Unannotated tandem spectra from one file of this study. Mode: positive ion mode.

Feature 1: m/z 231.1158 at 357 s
| m/z | rel. int. |
|---|---|
| 53.0388 | 29 |
| 92.0840 | 25 |
| 95.0491 | 100 |
| 99.0504 | 27 |
| 105.0447 | 49 |
| 150.0245 | 21 |
| 182.9647 | 22 |

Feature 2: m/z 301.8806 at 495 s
| m/z | rel. int. |
|---|---|
| 148.1317 | 1 |
| 222.9626 | 6 |
| 301.8805 | 100 |
